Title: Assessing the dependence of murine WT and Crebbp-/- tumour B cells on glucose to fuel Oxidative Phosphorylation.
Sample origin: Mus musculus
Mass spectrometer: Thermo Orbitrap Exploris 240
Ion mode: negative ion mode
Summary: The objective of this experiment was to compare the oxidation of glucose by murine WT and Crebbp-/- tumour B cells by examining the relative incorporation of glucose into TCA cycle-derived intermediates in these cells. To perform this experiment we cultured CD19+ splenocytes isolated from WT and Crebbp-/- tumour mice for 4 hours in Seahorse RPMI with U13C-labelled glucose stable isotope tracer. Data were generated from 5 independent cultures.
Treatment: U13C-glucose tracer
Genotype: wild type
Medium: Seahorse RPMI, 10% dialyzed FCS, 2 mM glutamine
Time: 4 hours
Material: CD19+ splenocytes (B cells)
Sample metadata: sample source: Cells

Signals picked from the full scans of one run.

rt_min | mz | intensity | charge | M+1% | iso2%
3.77 | 338.931 | 5.8e4 | - | - | -
3.77 | 248.894 | 5.3e4 | - | - | -
3.77 | 445.202 | 5.2e4 | - | - | -
3.77 | 189.004 | 4.5e4 | - | - | -
3.77 | 101.981 | 4.3e4 | - | - | -
3.77 | 117.036 | 3.9e4 | - | - | -
3.77 | 654.119 | 3.7e4 | - | - | -
3.78 | 473.038 | 7.5e4 | - | - | -
3.78 | 300.120 | 4.3e4 | - | - | -
3.78 | 449.177 | 4.2e4 | - | - | -
3.78 | 780.229 | 3.8e4 | - | - | -
3.78 | 343.898 | 3.8e4 | - | - | -
3.81 | 533.157 | 6.3e4 | - | - | -
3.81 | 161.009 | 4.6e4 | - | - | -
3.85 | 165.058 | 1.1e5 | - | - | -
3.88 | 74.025 | 9.7e4 | - | - | -
3.88 | 166.050 | 4.6e4 | - | - | -
3.92 | 152.002 | 1.3e5 | - | - | -
3.94 | 135.031 | 6.1e4 | - | - | -
3.95 | 126.905 | 1.6e5 | - | - | -
3.95 | 74.025 | 1.0e5 | - | - | -
3.95 | 299.092 | 4.1e4 | - | - | -
3.97 | 169.053 | 3.3e4 | - | - | -
3.99 | 470.161 | 5.6e4 | - | - | -
3.99 | 708.260 | 5.6e4 | - | - | -
3.99 | 346.119 | 3.8e4 | - | - | -
4.00 | 238.088 | 5.4e4 | - | - | -
4.00 | 427.103 | 4.1e4 | - | - | -
4.02 | 475.190 | 2.1e5 | 1 | 17 | -
4.02 | 497.172 | 1.7e5 | 1 | 16 | -
4.02 | 659.267 | 1.4e5 | - | - | -
4.02 | 165.058 | 1.1e5 | 1 | 18 | -
4.02 | 437.053 | 6.5e4 | - | - | -
4.02 | 681.249 | 4.7e4 | - | - | -
4.02 | 419.042 | 4.4e4 | - | - | -
4.03 | 299.066 | 6.8e4 | - | - | -
4.03 | 619.302 | 5.9e4 | - | - | -
4.03 | 630.130 | 5.1e4 | - | - | -
4.03 | 686.278 | 4.1e4 | - | - | -
4.05 | 259.073 | 3.8e5 | 1 | 11 | 6
4.05 | 237.088 | 1.9e5 | 1 | 27 | -
4.05 | 426.135 | 1.7e5 | 1 | 14 | -
4.05 | 489.034 | 1.4e5 | 1 | 16 | -
4.05 | 237.081 | 3.7e4 | - | - | -
4.06 | 237.099 | 4.9e4 | - | - | -
4.08 | 515.030 | 4.7e4 | - | - | -
4.09 | 73.030 | 5.3e5 | - | - | -
4.09 | 660.270 | 3.7e4 | - | - | -
4.14 | 415.183 | 3.8e4 | - | - | -
4.16 | 106.041 | 4.3e5 | - | - | -
4.16 | 83.025 | 1.3e5 | - | - | -
4.16 | 91.030 | 7.2e4 | - | - | -
4.16 | 82.041 | 5.5e4 | - | - | -
4.16 | 105.046 | 4.3e4 | - | - | -
4.16 | 371.974 | 3.7e4 | - | - | -
4.20 | 140.986 | 6.0e4 | - | - | -
4.20 | 317.079 | 4.7e4 | - | - | -
4.22 | 339.123 | 1.1e5 | - | - | -
4.23 | 302.001 | 3.1e5 | - | - | -
4.25 | 280.903 | 4.2e4 | - | - | -
4.28 | 130.087 | 3.1e5 | 1 | 9 | -
4.28 | 166.050 | 6.2e4 | - | - | -
4.31 | 304.053 | 4.0e4 | - | - | -
4.33 | 286.010 | 3.9e4 | - | - | -
4.34 | 166.050 | 6.3e4 | - | - | -
4.36 | 372.971 | 1.3e5 | - | - | -
4.39 | 293.997 | 4.1e4 | - | - | -
4.42 | 106.041 | 1.7e5 | - | - | -
4.42 | 192.103 | 3.3e4 | - | - | -
4.44 | 165.058 | 1.1e5 | - | - | -
4.44 | 74.025 | 9.8e4 | - | - | -
4.47 | 158.119 | 3.4e4 | - | - | -
4.50 | 270.102 | 2.4e5 | 1 | 14 | -
4.53 | 382.206 | 5.8e4 | - | - | -
4.53 | 168.059 | 4.2e4 | - | - | -
4.53 | 202.108 | 3.3e4 | - | - | -
4.55 | 624.284 | 7.1e4 | - | - | -
4.55 | 166.050 | 5.2e4 | - | - | -
4.55 | 348.091 | 4.0e4 | - | - | -
4.56 | 248.057 | 4.9e4 | - | - | -
4.56 | 187.072 | 3.4e4 | - | - | -
4.58 | 124.991 | 1.6e5 | - | - | -
4.58 | 176.010 | 1.1e5 | - | - | -
4.61 | 106.041 | 1.8e5 | - | - | -
4.61 | 74.025 | 8.2e4 | - | - | -
4.61 | 83.025 | 7.4e4 | - | - | -
4.62 | 166.057 | 9.9e4 | - | - | -
4.62 | 166.061 | 5.2e4 | - | - | -
4.64 | 146.046 | 4.3e4 | - | - | -
4.70 | 165.058 | 1.0e5 | - | - | -
4.72 | 189.040 | 2.1e5 | - | - | -
4.73 | 298.914 | 1.0e5 | - | - | -
4.73 | 272.090 | 3.6e4 | - | - | -
4.75 | 267.074 | 1.3e5 | - | - | -
4.75 | 74.025 | 9.5e4 | - | - | -
4.75 | 469.012 | 5.2e4 | - | - | -
4.75 | 304.053 | 3.6e4 | - | - | -
4.76 | 262.145 | 3.6e4 | - | - | -
4.78 | 470.009 | 1.8e5 | - | - | -
4.78 | 165.058 | 1.1e5 | - | - | -
4.80 | 194.906 | 4.8e5 | - | - | -
4.80 | 237.091 | 9.3e4 | - | - | -
4.80 | 141.021 | 3.5e4 | - | - | -
4.83 | 603.119 | 5.9e4 | - | - | -
4.83 | 396.865 | 3.5e4 | - | - | -
4.86 | 106.041 | 1.4e5 | - | - | -
4.86 | 74.025 | 9.0e4 | - | - | -
4.87 | 116.929 | 1.7e5 | - | - | -
4.89 | 79.957 | 9.3e4 | - | - | -
4.89 | 241.072 | 4.7e4 | - | - | -
4.91 | 380.905 | 3.3e4 | - | - | -
4.92 | 410.042 | 1.2e5 | - | - | -
4.92 | 148.044 | 1.1e5 | - | - | -
4.92 | 322.009 | 8.5e4 | - | - | -
4.92 | 207.066 | 4.5e4 | - | - | -
4.94 | 166.050 | 5.1e4 | - | - | -
4.98 | 414.876 | 4.2e4 | - | - | -
4.98 | 485.134 | 3.4e4 | - | - | -
5.00 | 165.058 | 1.1e5 | - | - | -
5.00 | 681.097 | 4.7e4 | - | - | -
5.03 | 224.028 | 4.0e4 | - | - | -
5.06 | 461.160 | 6.0e4 | - | - | -
5.06 | 94.982 | 4.1e4 | - | - | -
5.08 | 312.972 | 6.7e4 | - | - | -
5.09 | 79.957 | 9.8e4 | - | - | -
5.11 | 106.041 | 1.6e5 | - | - | -
5.14 | 73.030 | 5.1e5 | - | - | -
5.14 | 411.090 | 1.2e5 | - | - | -
5.16 | 94.980 | 7.1e4 | - | - | -
5.16 | 499.148 | 4.5e4 | - | - | -
5.17 | 203.082 | 2.1e5 | - | - | -
5.17 | 399.124 | 6.2e4 | - | - | -
5.19 | 414.170 | 4.6e4 | - | - | -
5.19 | 409.046 | 3.8e4 | - | - | -
5.20 | 471.008 | 4.3e4 | - | - | -
5.23 | 74.025 | 1.0e5 | - | - | -
5.26 | 358.880 | 5.0e4 | - | - | -
5.26 | 345.060 | 3.5e4 | - | - | -
5.28 | 165.058 | 1.0e5 | - | - | -
5.28 | 222.098 | 5.3e4 | - | - | -
5.30 | 106.041 | 1.8e5 | - | - | -
5.34 | 74.025 | 1.0e5 | - | - | -
5.34 | 358.142 | 6.0e4 | - | - | -
5.36 | 167.054 | 8.0e4 | - | - | -
5.36 | 151.026 | 3.4e4 | - | - | -
5.39 | 288.058 | 8.8e4 | - | - | -
5.40 | 412.074 | 4.1e4 | - | - | -
5.42 | 166.059 | 6.4e4 | - | - | -
5.47 | 272.883 | 1.5e5 | - | - | -
5.47 | 165.058 | 1.1e5 | - | - | -
5.47 | 79.957 | 8.8e4 | - | - | -
5.47 | 195.906 | 7.8e4 | - | - | -
5.48 | 209.091 | 4.5e4 | - | - | -
5.51 | 173.057 | 6.7e4 | - | - | -
5.53 | 96.977 | 1.2e5 | - | - | -
5.53 | 569.968 | 4.4e4 | - | - | -
5.53 | 236.005 | 3.8e4 | - | - | -
5.55 | 320.896 | 3.2e4 | - | - | -
5.58 | 566.185 | 3.2e4 | - | - | -
5.59 | 243.062 | 3.6e4 | - | - | -
5.61 | 632.256 | 1.5e5 | - | - | -
5.61 | 654.238 | 4.0e4 | - | - | -
5.62 | 390.949 | 3.3e4 | - | - | -
5.64 | 73.030 | 5.1e5 | - | - | -
5.64 | 165.058 | 1.2e5 | - | - | -
5.64 | 164.035 | 4.9e4 | - | - | -
5.64 | 505.151 | 4.7e4 | - | - | -
5.64 | 356.101 | 4.0e4 | - | - | -
5.65 | 343.063 | 4.0e5 | - | - | -
5.65 | 527.133 | 4.8e4 | - | - | -
5.65 | 633.260 | 4.6e4 | - | - | -
5.65 | 207.050 | 3.6e4 | - | - | -
5.67 | 154.947 | 2.1e5 | - | - | -
5.67 | 76.988 | 5.2e4 | - | - | -
5.69 | 292.016 | 3.5e4 | - | - | -
5.70 | 380.186 | 7.9e4 | - | - | -
5.70 | 610.212 | 3.3e4 | - | - | -
5.72 | 139.007 | 3.4e5 | - | - | -
5.72 | 254.015 | 1.5e5 | - | - | -
5.72 | 344.062 | 3.7e4 | - | - | -
5.72 | 421.041 | 3.6e4 | - | - | -
5.73 | 173.958 | 1.2e5 | - | - | -
5.73 | 116.072 | 1.1e5 | - | - | -
5.73 | 136.991 | 9.7e4 | - | - | -
5.73 | 174.955 | 8.0e4 | - | - | -
5.73 | 96.985 | 3.6e4 | - | - | -
5.75 | 106.041 | 1.6e5 | - | - | -
5.75 | 194.119 | 4.0e4 | - | - | -
5.75 | 123.056 | 3.4e4 | - | - | -
5.76 | 298.087 | 2.3e5 | - | - | -
5.76 | 290.029 | 9.5e4 | - | - | -
5.76 | 491.991 | 7.8e4 | - | - | -
5.76 | 266.011 | 3.4e4 | - | - | -
5.78 | 80.917 | 5.2e5 | - | - | -
5.78 | 78.919 | 4.9e5 | - | - | -
5.78 | 299.044 | 3.5e4 | - | - | -
5.79 | 123.116 | 1.0e5 | - | - | -
5.79 | 253.086 | 4.1e4 | - | - | -
5.81 | 335.210 | 9.0e4 | - | - | -
5.83 | 200.023 | 6.4e4 | - | - | -
5.84 | 253.884 | 8.0e4 | - | - | -
5.84 | 122.968 | 5.0e4 | - | - | -
5.87 | 183.082 | 3.2e5 | - | - | -
5.87 | 355.098 | 3.1e5 | - | - | -
5.87 | 142.917 | 1.9e5 | - | - | -
5.87 | 74.025 | 1.1e5 | - | - | -
5.87 | 79.957 | 1.0e5 | - | - | -
5.87 | 366.035 | 9.7e4 | - | - | -
5.87 | 463.127 | 9.3e4 | - | - | -
5.87 | 166.050 | 6.3e4 | - | - | -
5.87 | 194.940 | 5.9e4 | - | - | -
5.87 | 395.090 | 5.7e4 | - | - | -
5.89 | 292.005 | 1.2e5 | - | - | -
5.89 | 267.963 | 3.6e4 | - | - | -
5.90 | 270.946 | 5.0e5 | 1 | 7 | 94
5.90 | 140.919 | 2.2e5 | - | - | -
5.90 | 330.861 | 2.1e5 | 1 | 16 | 101
5.90 | 290.007 | 1.4e5 | - | - | -
5.90 | 272.019 | 1.1e5 | - | - | -
5.90 | 224.763 | 5.2e4 | - | - | -
5.90 | 256.879 | 5.2e4 | - | - | -
5.90 | 304.680 | 4.7e4 | - | - | -
5.92 | 165.058 | 1.1e5 | - | - | -
5.92 | 461.129 | 8.7e4 | - | - | -
5.92 | 255.882 | 7.4e4 | - | - | -
5.92 | 222.765 | 6.4e4 | - | - | -
5.92 | 269.961 | 4.6e4 | - | - | -
5.92 | 306.678 | 3.5e4 | - | - | -
5.95 | 250.037 | 1.9e5 | - | - | -
5.97 | 156.078 | 4.2e4 | - | - | -
5.97 | 284.024 | 3.5e4 | - | - | -
5.98 | 312.011 | 7.2e4 | - | - | -
5.98 | 240.022 | 3.2e4 | - | - | -
6.00 | 183.082 | 1.2e5 | - | - | -
6.00 | 90.971 | 8.1e4 | - | - | -
6.01 | 151.061 | 3.8e4 | - | - | -
6.03 | 206.047 | 5.3e5 | - | - | -
6.03 | 106.041 | 1.1e5 | - | - | -
6.03 | 179.056 | 3.5e4 | - | - | -
6.03 | 166.023 | 3.3e4 | - | - | -
6.04 | 74.025 | 1.0e5 | - | - | -
6.06 | 325.144 | 8.8e4 | - | - | -
6.06 | 288.021 | 7.6e4 | - | - | -
6.07 | 114.056 | 4.3e5 | 1 | 7 | -
6.07 | 185.112 | 3.5e4 | - | - | -
6.09 | 166.050 | 5.7e4 | - | - | -
6.14 | 264.005 | 5.4e4 | - | - | -
6.15 | 224.013 | 3.4e5 | - | - | -
6.15 | 165.019 | 3.3e5 | - | - | -
6.15 | 136.892 | 2.2e5 | - | - | -
6.15 | 183.082 | 1.5e5 | - | - | -
6.15 | 226.009 | 7.4e4 | - | - | -
6.15 | 435.101 | 7.0e4 | - | - | -
6.15 | 192.023 | 3.9e4 | - | - | -
6.15 | 130.023 | 3.7e4 | - | - | -
6.15 | 227.057 | 3.6e4 | - | - | -
6.15 | 141.021 | 3.2e4 | - | - | -
6.17 | 170.833 | 1.7e5 | - | - | -
6.17 | 184.062 | 1.5e5 | - | - | -
6.18 | 140.072 | 1.3e5 | - | - | -
6.18 | 172.830 | 8.8e4 | - | - | -
6.18 | 171.831 | 8.0e4 | - | - | -
6.18 | 523.996 | 4.6e4 | - | - | -
6.18 | 316.880 | 3.3e4 | - | - | -
6.20 | 168.836 | 1.0e5 | - | - | -
6.20 | 216.088 | 4.7e4 | - | - | -
6.20 | 446.019 | 4.4e4 | - | - | -
6.20 | 74.962 | 4.3e4 | - | - | -
6.20 | 296.114 | 3.6e4 | - | - | -
6.20 | 189.004 | 3.4e4 | - | - | -
6.21 | 191.020 | 4.1e5 | - | - | -
6.21 | 208.986 | 2.8e5 | - | - | -
6.21 | 169.834 | 2.2e5 | - | - | -
6.21 | 310.130 | 1.6e5 | - | - | -
6.21 | 173.009 | 1.5e5 | - | - | -
6.21 | 294.993 | 1.5e5 | - | - | -
6.21 | 215.056 | 1.4e5 | - | - | -
6.21 | 171.832 | 9.5e4 | - | - | -
6.21 | 187.098 | 7.8e4 | - | - | -
6.21 | 670.229 | 7.1e4 | - | - | -
6.21 | 311.114 | 7.1e4 | - | - | -
6.21 | 228.009 | 6.1e4 | - | - | -
6.21 | 542.007 | 5.8e4 | - | - | -
6.21 | 329.124 | 5.7e4 | - | - | -
6.21 | 329.153 | 5.1e4 | - | - | -
6.21 | 179.035 | 4.7e4 | - | - | -
6.21 | 189.040 | 4.4e4 | - | - | -
6.21 | 190.036 | 4.4e4 | - | - | -
6.21 | 217.108 | 3.7e4 | - | - | -
6.21 | 174.829 | 3.5e4 | - | - | -
6.23 | 417.180 | 6.4e5 | 1 | 23 | 39
6.23 | 92.928 | 6.1e5 | - | - | -
6.23 | 167.837 | 2.7e5 | - | - | -
6.23 | 243.087 | 9.4e4 | - | - | -
6.23 | 210.983 | 9.4e4 | - | - | -
6.23 | 308.057 | 9.1e4 | - | - | -
6.23 | 293.176 | 9.0e4 | - | - | -
6.23 | 726.192 | 8.7e4 | - | - | -
6.23 | 132.954 | 8.2e4 | - | - | -
6.23 | 633.018 | 4.9e4 | - | - | -
6.23 | 327.109 | 4.5e4 | - | - | -
6.23 | 312.145 | 4.3e4 | - | - | -
6.23 | 173.829 | 4.1e4 | - | - | -
6.23 | 240.088 | 4.0e4 | - | - | -
6.23 | 293.997 | 3.6e4 | - | - | -
6.23 | 330.166 | 3.3e4 | - | - | -
6.25 | 226.013 | 1.6e5 | - | - | -
6.25 | 268.901 | 1.6e5 | - | - | -
6.25 | 273.101 | 1.1e5 | - | - | -
6.25 | 328.168 | 9.0e4 | - | - | -
6.25 | 728.188 | 6.9e4 | - | - | -
6.25 | 189.077 | 5.0e4 | - | - | -
6.25 | 275.098 | 4.7e4 | - | - | -
6.25 | 146.046 | 4.4e4 | - | - | -
6.26 | 573.062 | 1.3e5 | - | - | -
6.26 | 365.968 | 9.3e4 | - | - | -
6.26 | 270.898 | 6.6e4 | - | - | -
6.26 | 206.031 | 5.0e4 | - | - | -
6.26 | 286.010 | 4.2e4 | - | - | -
6.26 | 152.872 | 3.5e4 | - | - | -
6.28 | 287.912 | 3.3e5 | 1 | 8 | 42
6.28 | 147.030 | 2.2e5 | - | - | -
6.28 | 212.928 | 2.1e5 | - | - | -
6.28 | 364.889 | 1.9e5 | - | - | -
6.28 | 130.957 | 1.9e5 | - | - | -
6.28 | 668.233 | 1.6e5 | 1 | 21 | -
6.28 | 575.059 | 1.6e5 | 1 | 19 | 35
6.28 | 290.906 | 7.6e4 | - | - | -
6.28 | 242.103 | 7.5e4 | - | - | -
6.28 | 422.159 | 6.7e4 | - | - | -
6.28 | 423.927 | 5.4e4 | - | - | -
6.28 | 784.150 | 4.9e4 | - | - | -
6.28 | 134.866 | 3.9e4 | - | - | -
6.28 | 203.056 | 3.5e4 | - | - | -
6.29 | 457.145 | 5.3e5 | 1 | 18 | 43
6.29 | 336.898 | 4.2e5 | 1 | 20 | -
6.29 | 515.104 | 3.7e5 | 1 | 17 | 70
6.29 | 188.093 | 1.3e5 | - | - | -
6.29 | 233.924 | 1.0e5 | - | - | -
6.29 | 133.051 | 8.0e4 | - | - | -
6.29 | 178.054 | 7.8e4 | - | - | -
6.29 | 234.921 | 7.2e4 | - | - | -
6.29 | 321.987 | 5.1e4 | - | - | -
6.29 | 152.884 | 4.7e4 | - | - | -
6.29 | 366.016 | 4.5e4 | - | - | -
6.29 | 119.947 | 3.8e4 | - | - | -
6.29 | 141.056 | 3.3e4 | - | - | -
6.31 | 195.811 | 6.6e5 | - | - | -
6.31 | 199.805 | 4.2e5 | - | - | -
6.31 | 363.971 | 2.5e5 | - | - | -
6.31 | 361.974 | 2.2e5 | - | - | -
6.31 | 162.839 | 1.4e5 | - | - | -
6.31 | 160.842 | 1.3e5 | - | - | -
6.31 | 334.913 | 1.1e5 | - | - | -
6.31 | 208.939 | 1.0e5 | - | - | -
6.31 | 421.930 | 9.7e4 | - | - | -
6.31 | 259.921 | 6.7e4 | - | - | -
6.31 | 162.842 | 6.2e4 | - | - | -
6.31 | 244.119 | 6.1e4 | - | - | -
6.31 | 433.896 | 5.5e4 | - | - | -
6.31 | 164.840 | 5.3e4 | - | - | -
6.31 | 204.051 | 4.7e4 | - | - | -
6.31 | 436.889 | 4.2e4 | - | - | -
6.31 | 326.125 | 3.7e4 | - | - | -
6.31 | 441.872 | 3.6e4 | - | - | -
6.32 | 304.016 | 6.4e5 | 1 | 9 | 75
6.32 | 311.912 | 5.1e5 | - | - | -
6.32 | 275.935 | 1.5e5 | - | - | -
6.32 | 257.925 | 1.3e5 | - | - | -
6.32 | 519.097 | 7.9e4 | - | - | -
6.32 | 419.933 | 6.9e4 | - | - | -
6.32 | 319.990 | 6.8e4 | - | - | -
6.32 | 389.889 | 4.6e4 | - | - | -
6.32 | 786.147 | 4.4e4 | - | - | -
6.32 | 377.948 | 3.7e4 | - | - | -
6.34 | 329.923 | 6.4e5 | - | - | -
6.34 | 276.932 | 5.6e5 | - | - | -
6.34 | 258.921 | 3.9e5 | - | - | -
6.34 | 390.886 | 1.9e5 | 1 | 37 | 53
6.34 | 308.010 | 1.1e5 | - | - | -
6.34 | 277.931 | 1.1e5 | - | - | -
6.34 | 335.902 | 9.8e4 | - | - | -
6.34 | 316.902 | 9.7e4 | - | - | -
6.34 | 132.868 | 9.5e4 | - | - | -
6.34 | 356.915 | 8.8e4 | - | - | -
6.34 | 396.865 | 7.0e4 | - | - | -
6.34 | 278.928 | 6.5e4 | - | - | -
6.34 | 358.912 | 4.6e4 | - | - | -
6.34 | 150.887 | 4.6e4 | - | - | -
6.34 | 347.138 | 4.3e4 | - | - | -
6.34 | 355.957 | 3.4e4 | - | - | -
6.34 | 244.023 | 3.2e4 | - | - | -
6.35 | 406.902 | 1.6e5 | 1 | 24 | -
6.35 | 170.102 | 1.4e5 | - | - | -
6.35 | 440.872 | 1.2e5 | - | - | -
6.35 | 434.892 | 1.0e5 | 1 | 44 | -
6.35 | 380.905 | 9.3e4 | - | - | -
6.35 | 118.051 | 8.1e4 | - | - | -
6.35 | 108.902 | 6.6e4 | - | - | -
6.35 | 357.954 | 5.2e4 | - | - | -
